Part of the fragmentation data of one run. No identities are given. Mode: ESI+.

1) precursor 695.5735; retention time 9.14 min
strong (>30%): 580.536 695.582
medium (5-30%): 327.249 369.351
weak (<5%): 309.238 408.256 579.542 660.582

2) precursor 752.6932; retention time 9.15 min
strong (>30%): 88.113
medium (5-30%): 59.063 523.472
weak (<5%): 88.078 369.348 392.300

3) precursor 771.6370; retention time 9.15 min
strong (>30%): 59.063 184.075 369.350 431.293 689.562 709.562 711.558 712.573 713.584
medium (5-30%): 325.200 352.212 640.637 754.525 754.544

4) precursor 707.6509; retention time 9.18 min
strong (>30%): 369.352 370.356 672.580
medium (5-30%): 303.233 368.340
weak (<5%): 147.117 161.132 243.211 304.236 367.336 689.607

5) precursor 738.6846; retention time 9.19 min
strong (>30%): 439.375 440.381 441.386 520.444 521.447
medium (5-30%): 438.368 464.384 465.386 492.415 493.417 519.441 548.474 549.478 577.510

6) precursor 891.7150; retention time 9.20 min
strong (>30%): 856.748
medium (5-30%): 573.486 574.491 577.519 578.523 599.505 600.508 838.736
weak (<5%): 261.221 262.224 575.502 576.505 602.522

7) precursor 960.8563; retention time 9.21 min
strong (>30%): 960.847
medium (5-30%): 88.114 925.768 943.738
weak (<5%): 577.512 599.501 601.518 631.568 639.496 641.522 643.532 661.477 873.724 895.727

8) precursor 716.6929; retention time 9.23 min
strong (>30%): 716.693
medium (5-30%): 59.063

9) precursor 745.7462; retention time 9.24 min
strong (>30%): 88.114 745.740
weak (<5%): 88.077 184.072 604.535 687.560

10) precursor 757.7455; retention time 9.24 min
strong (>30%): 757.742
medium (5-30%): 100.113 697.590
weak (<5%): 83.088 184.073 337.247 338.248 389.266 397.294 417.311 696.578 755.319

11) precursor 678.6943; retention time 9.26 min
strong (>30%): 643.639 660.666
medium (5-30%): 264.269 292.301 642.652
weak (<5%): 282.280 310.311 361.357 362.357 363.359 641.631

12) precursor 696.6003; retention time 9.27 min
strong (>30%): 369.352 661.613 696.594
medium (5-30%): 339.291 397.369 581.543
weak (<5%): 161.130 287.276 293.211 311.224 579.547 637.658 679.575

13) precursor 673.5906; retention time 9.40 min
strong (>30%): 369.352 673.592
medium (5-30%): 305.247 367.336
weak (<5%): 135.115 147.117 161.132 175.152 203.183 219.206 243.207 257.230 287.273 370.353

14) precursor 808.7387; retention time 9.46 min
strong (>30%): 88.113 808.733
medium (5-30%): 549.488 577.518
weak (<5%): 88.077 184.073 521.458 535.436 625.517 749.509 791.671

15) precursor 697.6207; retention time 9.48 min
strong (>30%): 697.622
medium (5-30%): 59.064 369.339 370.349 433.367 582.543
weak (<5%): 88.112 184.077 312.226 369.362 580.528 581.537 630.610 662.629

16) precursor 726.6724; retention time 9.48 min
strong (>30%): 726.668
medium (5-30%): 88.113 453.392 467.409 481.425 509.456 537.485
weak (<5%): 239.242 439.371 495.426 495.445 523.468 667.475 724.372

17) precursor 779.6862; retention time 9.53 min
strong (>30%): 744.623 779.678
medium (5-30%): 59.063 473.331 474.332 762.637
weak (<5%): 221.049 222.049 480.409 573.491 714.576 726.615 732.600 769.637

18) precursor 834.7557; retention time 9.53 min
strong (>30%): 88.114 834.748
medium (5-30%): 575.503 603.535
weak (<5%): 88.077 184.074 521.457 523.472 547.472 549.489 561.455 577.519 817.685

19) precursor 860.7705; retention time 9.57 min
strong (>30%): 860.762
medium (5-30%): 88.114 573.488 575.500 601.518
weak (<5%): 88.077 547.470 549.489 561.454 599.503 603.536 629.543 759.571 843.704

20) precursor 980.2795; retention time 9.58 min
strong (>30%): 980.277
medium (5-30%): 281.051 355.070 429.089 503.110 963.724
weak (<5%): 221.086 291.232 295.100 341.017 415.039 655.492 898.686 963.247

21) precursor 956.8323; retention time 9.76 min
strong (>30%): 956.822
medium (5-30%): 88.113 874.696
weak (<5%): 201.162 601.515 605.559 637.514 647.509 657.528 855.711 898.675 898.718 921.815 939.797

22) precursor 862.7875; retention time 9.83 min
strong (>30%): 88.113 862.778
medium (5-30%): 549.487 575.503 577.518 603.534
weak (<5%): 547.477 551.504 589.482 845.720

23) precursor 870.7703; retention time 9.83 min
strong (>30%): 549.479 572.476 573.481 574.493 575.497 576.507 577.509 596.475 597.479 853.719
medium (5-30%): 548.473 571.468 598.492 599.496

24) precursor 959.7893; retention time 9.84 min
strong (>30%): 899.668 959.792
medium (5-30%): 874.690
weak (<5%): 59.064 88.112 521.458 601.512 858.723 872.703 874.724 900.679 901.714 924.786 942.744

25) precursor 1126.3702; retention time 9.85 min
strong (>30%): 88.114 1126.361
medium (5-30%): 824.697 899.719
weak (<5%): 89.117 276.150 798.665

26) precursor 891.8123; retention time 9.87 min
strong (>30%): 891.802
medium (5-30%): 88.114 577.516 578.521 579.525 874.749
weak (<5%): 89.116 576.501 580.531 592.497 604.528 617.515 618.516 856.754

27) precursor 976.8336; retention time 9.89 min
strong (>30%): 976.826
weak (<5%): 74.098 88.114 100.113 599.510 609.446 610.446 662.481 916.643 941.854 959.864

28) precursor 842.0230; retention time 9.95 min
strong (>30%): 102.130 184.079 575.495
medium (5-30%): 545.462

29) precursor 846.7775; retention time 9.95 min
strong (>30%): 547.467 548.475 549.481 550.491 551.494 572.475 573.480 574.491 575.495 600.506 601.511 829.718
medium (5-30%): 546.459 577.509

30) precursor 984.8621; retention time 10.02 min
strong (>30%): 902.732
medium (5-30%): 88.113 926.727
weak (<5%): 102.128 132.141 621.482 651.533 899.704 901.725 967.746

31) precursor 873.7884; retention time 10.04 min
strong (>30%): 574.489 575.497 576.503 577.510 578.516 599.497 600.499 856.740
medium (5-30%): 551.496 573.484 598.493 601.510 602.513 786.602

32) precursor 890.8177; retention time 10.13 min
strong (>30%): 890.809
medium (5-30%): 88.114 577.518 579.536 873.752
weak (<5%): 88.078 575.501 591.492 603.536 605.557 617.505 873.856

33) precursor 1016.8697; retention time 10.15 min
strong (>30%): 1016.859
medium (5-30%): 88.114 627.510 846.750 852.697 956.704 999.674
weak (<5%): 161.089 184.072 547.482 549.482 955.724 957.697 999.708

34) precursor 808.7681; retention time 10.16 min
strong (>30%): 509.456 523.472 535.472 537.487 549.488 563.503
medium (5-30%): 521.454 577.518 591.534
weak (<5%): 495.442 507.444 551.500 565.517 791.708

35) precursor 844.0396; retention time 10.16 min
strong (>30%): 509.457 547.464 547.490 549.495 563.492 573.500
medium (5-30%): 184.078 535.451 535.477 544.552

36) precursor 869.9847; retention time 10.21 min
strong (>30%): 768.624 782.573
medium (5-30%): 88.113 264.270 265.277 524.468 552.489 570.540 575.506 578.498 588.598 600.484 782.537 782.608

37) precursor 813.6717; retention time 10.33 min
strong (>30%): 184.074
medium (5-30%): 524.480 537.491 538.475 538.495 539.486 539.506 540.502 554.512 568.542 795.670
weak (<5%): 124.999 369.348 525.479

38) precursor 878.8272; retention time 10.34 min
strong (>30%): 577.511 578.514 579.520 580.528 581.531 603.526 604.529 605.532
medium (5-30%): 576.506 602.523 606.542 861.774
weak (<5%): 607.552 843.764

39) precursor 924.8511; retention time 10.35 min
strong (>30%): 603.534 625.518 907.775
medium (5-30%): 203.179 269.226 287.237 313.255 339.290 577.519 601.519 623.503 627.534 651.534
weak (<5%): 889.758

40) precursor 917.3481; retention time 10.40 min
strong (>30%): 612.884 613.891 917.344
medium (5-30%): 611.880 614.897
weak (<5%): 610.870

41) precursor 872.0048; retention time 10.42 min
strong (>30%): 572.570 572.590 573.490 574.482 574.590 575.487 576.511 577.503 599.508 600.619 784.566 784.595 854.741 854.834

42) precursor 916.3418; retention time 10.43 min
strong (>30%): 611.878 612.884 916.337
medium (5-30%): 610.873 613.890
weak (<5%): 614.893

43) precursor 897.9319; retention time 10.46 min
strong (>30%): 88.114 575.508 576.505 599.504 600.505 600.611 810.602 880.752
medium (5-30%): 563.510 577.520 589.517 598.596 624.508 782.575

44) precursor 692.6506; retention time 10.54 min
strong (>30%): 369.353 370.356 371.360
weak (<5%): 147.117 161.133 675.597

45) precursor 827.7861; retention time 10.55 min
strong (>30%): 553.511 554.511 827.781
medium (5-30%): 524.471 552.506 581.536
weak (<5%): 184.074 523.475 525.469 526.488 551.497 582.526 582.553

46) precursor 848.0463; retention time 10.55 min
strong (>30%): 548.478 549.491 550.497 575.497 576.500 602.520 760.573 830.703
medium (5-30%): 551.501 551.515

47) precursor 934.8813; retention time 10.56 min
strong (>30%): 934.870
medium (5-30%): 102.129
weak (<5%): 60.084 74.099 75.101 88.114 917.770 931.862

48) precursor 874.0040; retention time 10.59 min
strong (>30%): 575.507 576.502 577.511 600.511 601.516 786.610 856.749
medium (5-30%): 574.495 574.583 576.601 578.515 758.563 856.849 857.758

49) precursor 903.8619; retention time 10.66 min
strong (>30%): 602.522 603.534 604.537 606.553
medium (5-30%): 601.519 605.551 630.554 886.793
weak (<5%): 577.518 578.521 580.539 608.569 629.547 868.783

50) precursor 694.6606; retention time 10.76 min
strong (>30%): 369.351 370.355 371.359 579.535
weak (<5%): 147.115 161.132

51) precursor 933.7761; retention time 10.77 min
strong (>30%): 605.542 606.541 632.564 633.569 634.574
medium (5-30%): 603.519 604.538 631.561 636.581 649.521 659.577 916.826 916.895 930.855

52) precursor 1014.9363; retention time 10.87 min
strong (>30%): 1014.939
medium (5-30%): 102.129 866.825 871.780 871.791
weak (<5%): 100.111 100.121 579.552 717.631 866.787 997.884 997.932

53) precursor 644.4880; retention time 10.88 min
strong (>30%): 369.351 370.355 371.357 644.493
medium (5-30%): 459.278
weak (<5%): 133.085 135.114 147.119 148.122 161.132 177.109 216.189 274.264 627.458

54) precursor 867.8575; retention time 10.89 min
strong (>30%): 579.533 580.537

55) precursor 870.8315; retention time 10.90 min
strong (>30%): 870.825
medium (5-30%): 580.542 581.542 582.541 583.544
weak (<5%): 254.254 573.498 579.536 597.483 750.580 783.562 783.596 812.620 853.712

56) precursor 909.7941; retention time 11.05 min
strong (>30%): 909.786
medium (5-30%): 579.534 580.539 607.559 608.566 609.567 610.578 635.597 636.598
weak (<5%): 605.556 606.550 625.530 808.573 906.992

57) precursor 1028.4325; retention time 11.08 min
strong (>30%): 634.933 635.936 1028.436
medium (5-30%): 761.026
weak (<5%): 88.113 534.854 633.942 636.944 760.013 760.995 903.344 903.372

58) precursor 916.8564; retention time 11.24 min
strong (>30%): 916.850
medium (5-30%): 617.586 619.601 621.622 643.601 645.619 899.846
weak (<5%): 573.491 575.503 593.588 601.512 615.566 671.635 881.758

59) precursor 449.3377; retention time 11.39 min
strong (>30%): 59.063 449.341
medium (5-30%): 88.114
weak (<5%): 84.083 102.130 259.008 300.989 328.921 345.053 348.186 366.180 366.218 389.216 431.220

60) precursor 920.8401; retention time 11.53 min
strong (>30%): 623.574 920.843
medium (5-30%): 369.351 647.577
weak (<5%): 367.328 535.476 647.626 835.674 860.596 885.904 903.810 903.843

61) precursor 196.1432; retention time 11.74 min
strong (>30%): 113.951 154.977
medium (5-30%): 69.963 71.942 154.098 196.144
weak (<5%): 54.942 112.051 131.961 137.108 141.958 179.093

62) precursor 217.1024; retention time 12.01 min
strong (>30%): 98.976 158.012 217.105
medium (5-30%): 115.961 116.144 173.079 175.986
weak (<5%): 54.987 111.043 133.976 155.071 156.935 157.021 200.094

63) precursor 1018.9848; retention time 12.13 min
strong (>30%): 1018.973
medium (5-30%): 605.549 661.611 717.675 719.691 745.705
weak (<5%): 577.518 633.580 689.645 747.730

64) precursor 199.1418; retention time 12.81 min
strong (>30%): 98.976 157.975 158.012 199.143
medium (5-30%): 57.938 74.099 97.993 98.962 113.985 116.949 140.002 157.096 157.952 180.978

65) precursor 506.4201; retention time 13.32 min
strong (>30%): 116.144 506.420
medium (5-30%): 88.113

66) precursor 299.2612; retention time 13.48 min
strong (>30%): 130.938 187.001 243.063
medium (5-30%): 88.113 96.951 153.012 156.102
weak (<5%): 57.072 198.112 238.955 239.038 255.020 281.247 282.207

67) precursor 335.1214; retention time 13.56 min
strong (>30%): 335.126
medium (5-30%): 88.114 116.144
weak (<5%): 149.023 205.918 249.897 252.137 252.206 256.965 256.978 275.084 293.152 300.234 318.169

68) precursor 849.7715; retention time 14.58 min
strong (>30%): 849.775
medium (5-30%): 549.488 550.490 552.506 575.501 576.507 578.523 762.595
weak (<5%): 184.075 551.499 577.502 604.526 604.551 724.341

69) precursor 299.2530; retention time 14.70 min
strong (>30%): 130.938 187.001 243.063
medium (5-30%): 88.113 96.952 153.012 198.114 281.246 299.249
weak (<5%): 57.074 102.130 156.101 212.141 282.138

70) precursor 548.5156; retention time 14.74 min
strong (>30%): 149.060 419.353 475.415
medium (5-30%): 107.049 163.111 167.070 531.480
weak (<5%): 88.113 205.124 219.175 513.417

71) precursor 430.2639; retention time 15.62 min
strong (>30%): 88.114 102.129 430.258
medium (5-30%): 384.335 413.303 413.349
weak (<5%): 100.112 115.077 165.091 166.093 279.126 369.943 370.192 395.301

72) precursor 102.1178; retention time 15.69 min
strong (>30%): 58.068 60.048 60.084 74.099
medium (5-30%): 72.083
weak (<5%): 57.073

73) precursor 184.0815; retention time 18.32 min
strong (>30%): 82.999 101.009 101.108 124.025 143.054
medium (5-30%): 59.064 84.082 125.109 143.020 184.082
weak (<5%): 101.950 111.003 125.024 161.067

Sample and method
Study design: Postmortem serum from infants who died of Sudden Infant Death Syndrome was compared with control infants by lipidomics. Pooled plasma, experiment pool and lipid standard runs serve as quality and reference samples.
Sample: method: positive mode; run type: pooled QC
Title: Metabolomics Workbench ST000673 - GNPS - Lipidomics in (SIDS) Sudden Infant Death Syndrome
